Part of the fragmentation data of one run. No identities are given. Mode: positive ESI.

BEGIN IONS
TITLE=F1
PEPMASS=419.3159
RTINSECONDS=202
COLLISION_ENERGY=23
53.999 67
197.200 73
199.077 71
202.087 100
207.842 68
382.063 87
END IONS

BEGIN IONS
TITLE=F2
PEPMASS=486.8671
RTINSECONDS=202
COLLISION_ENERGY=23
54.148 97
64.074 87
66.138 100
84.450 91
105.195 94
174.010 94
217.468 93
390.249 84
END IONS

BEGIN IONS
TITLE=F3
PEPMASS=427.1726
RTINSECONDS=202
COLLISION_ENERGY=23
76.878 18
103.852 23
152.101 18
228.937 19
255.922 23
262.140 17
427.171 100
END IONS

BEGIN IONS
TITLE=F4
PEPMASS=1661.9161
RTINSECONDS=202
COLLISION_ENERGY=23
273.687 95
440.783 95
565.033 90
615.151 100
870.690 95
END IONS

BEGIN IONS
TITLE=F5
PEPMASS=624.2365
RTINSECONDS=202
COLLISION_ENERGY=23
157.119 72
221.802 76
239.095 100
266.934 76
388.730 75
561.375 76
621.990 76
END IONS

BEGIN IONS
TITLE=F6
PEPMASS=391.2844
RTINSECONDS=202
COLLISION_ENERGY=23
54.811 91
56.139 83
57.274 74
60.103 79
88.643 82
90.643 80
94.168 84
103.968 100
132.272 84
168.720 86
325.376 86
END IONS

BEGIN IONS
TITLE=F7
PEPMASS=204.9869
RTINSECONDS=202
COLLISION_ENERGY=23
88.978 25
166.897 10
204.987 100
END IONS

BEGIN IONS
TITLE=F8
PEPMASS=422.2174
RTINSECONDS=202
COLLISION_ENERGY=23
52.578 88
60.553 84
64.662 95
68.150 79
96.684 80
152.629 97
174.989 97
211.216 86
309.403 83
324.647 91
362.087 100
END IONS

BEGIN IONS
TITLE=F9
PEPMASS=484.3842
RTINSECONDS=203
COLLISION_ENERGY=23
166.829 86
232.081 87
287.224 94
298.816 100
449.279 98
END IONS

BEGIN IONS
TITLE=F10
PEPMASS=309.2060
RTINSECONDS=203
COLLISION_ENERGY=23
55.818 83
61.311 80
68.915 84
118.813 87
130.570 100
154.558 85
264.200 94
289.572 97
END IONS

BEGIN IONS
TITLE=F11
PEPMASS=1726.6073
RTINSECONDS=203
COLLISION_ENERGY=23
190.250 93
209.483 90
307.367 79
315.604 83
391.846 84
706.906 100
839.766 96
1168.779 91
END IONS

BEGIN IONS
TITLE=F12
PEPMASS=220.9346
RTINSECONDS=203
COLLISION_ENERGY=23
90.976 100
117.101 19
END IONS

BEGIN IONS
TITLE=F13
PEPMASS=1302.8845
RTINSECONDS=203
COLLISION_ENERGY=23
202.066 100
307.843 55
314.681 53
499.409 54
811.664 52
1142.576 54
END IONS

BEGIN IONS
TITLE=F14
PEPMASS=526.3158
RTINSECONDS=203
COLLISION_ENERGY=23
75.336 85
91.630 83
106.094 91
132.428 95
134.279 86
145.568 96
221.689 94
375.617 88
398.787 94
489.631 100
END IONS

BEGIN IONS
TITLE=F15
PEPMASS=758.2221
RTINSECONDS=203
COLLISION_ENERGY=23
167.056 8
217.999 6
221.085 17
227.752 6
239.095 27
281.051 28
295.103 12
299.062 100
341.017 9
349.888 6
355.070 57
359.028 49
415.037 42
429.088 86
503.108 73
537.131 6
544.837 7
758.223 8
END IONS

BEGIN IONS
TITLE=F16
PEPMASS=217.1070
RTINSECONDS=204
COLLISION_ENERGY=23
61.937 18
96.951 19
118.860 16
135.939 17
178.182 17
184.980 15
217.107 100
END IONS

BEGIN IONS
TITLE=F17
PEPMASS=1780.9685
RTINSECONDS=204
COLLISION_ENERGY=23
454.293 80
465.458 79
626.121 87
978.054 94
1059.061 88
1068.219 100
1212.873 92
1223.622 79
END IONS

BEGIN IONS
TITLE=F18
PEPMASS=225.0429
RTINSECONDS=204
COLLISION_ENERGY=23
112.936 33
138.095 29
140.069 29
225.043 100
END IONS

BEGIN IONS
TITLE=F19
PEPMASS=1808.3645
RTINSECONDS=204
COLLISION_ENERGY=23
188.449 93
989.844 100
END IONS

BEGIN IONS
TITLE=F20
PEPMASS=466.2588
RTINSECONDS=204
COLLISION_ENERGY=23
77.895 98
109.139 95
113.926 100
175.203 96
199.864 100
262.074 92
342.401 88
381.124 91
END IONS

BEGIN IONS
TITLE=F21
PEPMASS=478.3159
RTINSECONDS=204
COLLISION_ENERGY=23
72.090 74
98.038 79
184.868 76
191.139 94
205.142 87
276.215 74
367.840 78
421.388 100
END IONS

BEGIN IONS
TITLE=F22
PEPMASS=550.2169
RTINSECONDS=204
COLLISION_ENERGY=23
61.887 100
110.889 92
139.052 81
151.909 96
END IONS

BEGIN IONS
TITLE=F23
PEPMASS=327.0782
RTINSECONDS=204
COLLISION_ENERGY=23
151.851 24
202.066 39
324.376 25
327.078 100
END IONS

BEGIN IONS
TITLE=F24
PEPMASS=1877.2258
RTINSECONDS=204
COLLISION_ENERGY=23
154.094 98
167.434 97
179.224 94
192.876 95
490.342 99
689.394 99
1374.904 100
END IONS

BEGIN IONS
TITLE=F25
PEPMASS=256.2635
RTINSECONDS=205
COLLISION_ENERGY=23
256.263 100
END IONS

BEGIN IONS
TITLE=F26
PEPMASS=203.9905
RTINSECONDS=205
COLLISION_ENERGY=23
74.891 16
77.954 19
90.093 16
203.990 100
END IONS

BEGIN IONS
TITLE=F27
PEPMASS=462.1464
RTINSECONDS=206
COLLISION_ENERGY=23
54.367 90
56.768 81
57.289 79
57.963 90
58.423 76
66.620 92
69.942 87
83.331 88
119.212 100
124.581 83
207.682 78
216.388 80
END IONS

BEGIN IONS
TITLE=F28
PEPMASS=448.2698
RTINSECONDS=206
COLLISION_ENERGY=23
63.837 100
71.322 86
73.058 80
73.620 89
84.818 99
87.599 83
123.796 94
129.554 90
134.540 89
188.294 87
236.410 83
329.106 92
386.642 91
END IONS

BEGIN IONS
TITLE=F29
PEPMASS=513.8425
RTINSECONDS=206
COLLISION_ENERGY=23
96.369 65
103.280 75
133.138 63
241.299 76
504.289 100
END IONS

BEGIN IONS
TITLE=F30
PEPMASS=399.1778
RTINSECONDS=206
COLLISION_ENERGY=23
55.014 2
86.097 2
89.914 2
129.991 3
133.956 3
142.993 3
226.904 2
264.333 2
274.887 2
399.178 100
END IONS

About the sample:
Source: Homo sapiens
Mass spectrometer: Thermo Orbitrap Exploris 240
Time: 48 hours post infection
Material: cultured fibroblast cells
Treatment: HCMV infection (TB40/E-GFP)
Strain: HFF-hTERT fibroblasts
Run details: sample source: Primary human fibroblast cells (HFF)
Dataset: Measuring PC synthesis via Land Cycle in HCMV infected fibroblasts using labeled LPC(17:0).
